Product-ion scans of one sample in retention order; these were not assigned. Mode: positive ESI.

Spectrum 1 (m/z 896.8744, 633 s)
strong (>30%): 896.8748
medium (5-30%): 262.2531 264.2682 577.5146 578.5167 603.5299 604.5334 612.6054 614.6207
weak (<5%): 239.2368 247.2409 265.2525 266.2551 339.2881 392.3917 575.4994 576.5045 579.5319 580.5327 597.4937 599.5018 601.5172 605.5497 606.5498 614.5184 625.5178 879.7479 894.0068

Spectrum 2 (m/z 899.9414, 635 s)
strong (>30%): 577.5157 591.5317 600.5039 601.5186 602.5190 603.5316 617.5500 882.7580
medium (5-30%): 247.2411 265.2528 339.2897 563.4992 578.5217 589.5129 593.5462 599.5013 604.5394 605.5491
weak (<5%): 575.4962 619.5581 626.5195 864.7462

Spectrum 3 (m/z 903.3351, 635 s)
strong (>30%): 601.5166 602.5208 603.5311 604.5347 605.5477
medium (5-30%): 606.5505 886.7906
weak (<5%): 265.2525 629.5492 630.5523 885.7875

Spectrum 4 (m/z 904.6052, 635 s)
strong (>30%): 602.5202 603.5273 604.5345 605.5387 606.5518 607.5533
medium (5-30%): 601.5171 630.5520 631.5567 887.7940
weak (<5%): 265.2521 576.5054 577.5107 869.7831 901.9477

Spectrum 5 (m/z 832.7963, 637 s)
strong (>30%): 575.5021
medium (5-30%): 547.4698 549.4859

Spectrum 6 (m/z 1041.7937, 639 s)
strong (>30%): 195.0360 1041.7904
medium (5-30%): 883.7648 959.8020
weak (<5%): 116.9687 907.7791 1023.9849

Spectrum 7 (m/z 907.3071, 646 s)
strong (>30%): 604.5366 605.5417 606.5502 607.5554 608.5593
medium (5-30%): 577.5149 578.5212 579.5233 603.5303 609.5696 633.5709
weak (<5%): 631.5618 632.5679 904.8277

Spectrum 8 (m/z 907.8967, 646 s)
strong (>30%): 604.5365 605.5403 606.5463 607.5543 608.5585
medium (5-30%): 577.5145 578.5200 579.5247 580.5267 603.5331 609.5709 610.5723 633.5730 634.5779 890.8147
weak (<5%): 632.5682 904.9589

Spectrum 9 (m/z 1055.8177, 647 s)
strong (>30%): 195.0354 1055.8143
medium (5-30%): 116.9684

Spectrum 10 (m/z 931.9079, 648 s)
strong (>30%): 601.5171 602.5204 603.5319 604.5349 630.5521 631.5629 632.5662 633.5824 634.5825 914.8223
medium (5-30%): 605.5493 606.5513 629.5488 658.5833 896.8126 928.8924
weak (<5%): 265.2533

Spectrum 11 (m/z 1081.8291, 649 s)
strong (>30%): 195.0366 1081.8307
medium (5-30%): 116.9692 935.8004

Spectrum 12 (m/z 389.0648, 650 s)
strong (>30%): 116.9691 195.0361
medium (5-30%): 134.9790 371.0536 389.0644

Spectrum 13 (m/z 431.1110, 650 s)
strong (>30%): 165.0909 166.0949 195.0360 237.0831
medium (5-30%): 116.9690 163.1118 164.1144 167.0967 178.0945 192.1098 205.1214 206.1257 403.3486 413.3686 431.1094
weak (<5%): 134.9788 149.0965 150.0997 177.0901 191.1059 220.1406

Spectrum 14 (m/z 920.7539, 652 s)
strong (>30%): 604.5370 605.5436 606.5529 607.5560 618.5532 619.5602 620.5684 621.5723
medium (5-30%): 575.5017 577.5141 591.5312 592.5376 593.5401 603.5330 613.4816 617.5490 622.5841 623.5871 631.5609 632.5679 633.5733 646.5829 647.5881 903.8256
weak (<5%): 578.5214 579.5228 590.5211 917.9235

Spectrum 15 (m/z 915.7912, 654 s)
strong (>30%): 857.7347
medium (5-30%): 165.0912 441.3708 591.4404 615.5676 616.5724 617.5833 618.5887 644.6035 898.8235
weak (<5%): 443.3892 630.5453

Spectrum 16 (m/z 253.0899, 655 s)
strong (>30%): 59.0652 116.9692 195.0363
medium (5-30%): 134.9790 253.0894
weak (<5%): 114.9530

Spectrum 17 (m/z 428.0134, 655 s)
strong (>30%): 165.0912 166.0946
medium (5-30%): 149.0949 163.1110 164.0833 164.1138 177.0922 178.0939 189.0979 191.1063 202.1323 203.1061 203.1437 204.1114 205.1215 206.1242 219.1382 290.2227 346.2852 400.3307 400.3661
weak (<5%): 116.9682 123.1142 176.1127 231.1423 290.2974 359.2846

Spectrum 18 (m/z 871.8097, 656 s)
strong (>30%): 871.8021
medium (5-30%): 577.5164 589.4821 589.5540 591.5685 615.4969
weak (<5%): 277.2165 491.3704 563.5400 565.5487 573.4836 574.4883 575.5001 576.5043 587.5400 597.4937 598.4848 599.4999 600.5039 601.5193 603.5349 615.5650 747.6099 853.7209 853.7951 854.7316

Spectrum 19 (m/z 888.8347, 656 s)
strong (>30%): 589.5543 591.5696 888.8269
medium (5-30%): 579.5331 601.5178 603.5323 871.8096
weak (<5%): 607.5645 617.5852

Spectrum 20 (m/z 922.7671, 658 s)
strong (>30%): 922.7704
medium (5-30%): 577.5184 589.4822 615.4978 747.6114 871.7357
weak (<5%): 277.2165 467.3729 491.3713 493.3886 505.3875 531.4020 593.5444 594.5529 595.5563 605.4756 606.5509 607.5566 620.5683 621.5715 622.5836 623.5864 631.4917 634.5852 635.5865 853.7278 885.7885 887.7299

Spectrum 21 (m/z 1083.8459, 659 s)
strong (>30%): 195.0364 1083.8478
medium (5-30%): 116.9694

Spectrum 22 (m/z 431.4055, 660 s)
strong (>30%): 165.0916 166.0950 167.0971 195.0365 237.0835
medium (5-30%): 116.9691 137.0966 149.0969 150.1002 163.1122 164.1155 165.1180 176.1156 177.0909 178.0942 179.0990 191.1065 192.1102 193.1137 205.1220 206.1253 207.1284 220.1416 221.1445 234.1577 375.3156 403.3485 413.3684

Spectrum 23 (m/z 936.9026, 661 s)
strong (>30%): 605.5410 606.5474 607.5543 634.5796 635.5853 636.5923 637.5975
medium (5-30%): 578.5141 579.5204 604.5369 608.5594 609.5638 632.5642 633.5743 638.6090 639.6045 662.6083 663.6174 919.8492
weak (<5%): 577.5081 661.6031 933.9026

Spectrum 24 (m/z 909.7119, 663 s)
strong (>30%): 606.5518 607.5568 608.5629 609.5705
medium (5-30%): 579.5258 580.5316 605.5496 610.5734 625.5156 627.5287 635.5880 636.5958 896.8072 906.8941
weak (<5%): 891.6970

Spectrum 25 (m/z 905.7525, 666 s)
strong (>30%): 603.5330 604.5377 605.5486 606.5522
medium (5-30%): 578.5222 608.5646 632.5675 888.8044

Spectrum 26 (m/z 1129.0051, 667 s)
strong (>30%): 855.7429 1129.0074
medium (5-30%): 573.4850 575.5026 577.5175 599.5026 601.5184 603.5331 829.7250
weak (<5%): 547.4709 549.4861 551.5029 837.7288 857.7596 883.7706 989.8445 1111.9862

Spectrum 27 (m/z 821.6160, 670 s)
strong (>30%): 521.4559 522.4572 523.4713 524.4761 547.4714 548.4754 550.4907 575.5031 576.5046 604.5372 821.6224
medium (5-30%): 520.4439 549.4871 565.5506 577.5178 578.5208 603.5328 804.7120

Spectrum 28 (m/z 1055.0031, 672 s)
strong (>30%): 1054.9946
medium (5-30%): 195.0372 772.7538
weak (<5%): 196.0391 490.5049 508.5085 701.6404 770.7346 774.7694 786.7672 790.7561 798.7651 816.7811 969.8627

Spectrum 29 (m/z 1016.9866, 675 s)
strong (>30%): 760.7512 1016.9850
medium (5-30%): 778.7661
weak (<5%): 522.5204 732.7222 788.7826

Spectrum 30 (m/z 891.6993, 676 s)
strong (>30%): 592.5361 891.7021
medium (5-30%): 577.5176 578.5200 591.5306 603.5334 604.5357 605.5481 606.5532 634.5854
weak (<5%): 59.0640 550.4928 589.5176 590.5206 617.5491 618.5482 633.5813 874.8087

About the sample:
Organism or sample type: Homo sapiens
Method: QTOF positive mode
Material: white subcutaneous adipose tissue
Data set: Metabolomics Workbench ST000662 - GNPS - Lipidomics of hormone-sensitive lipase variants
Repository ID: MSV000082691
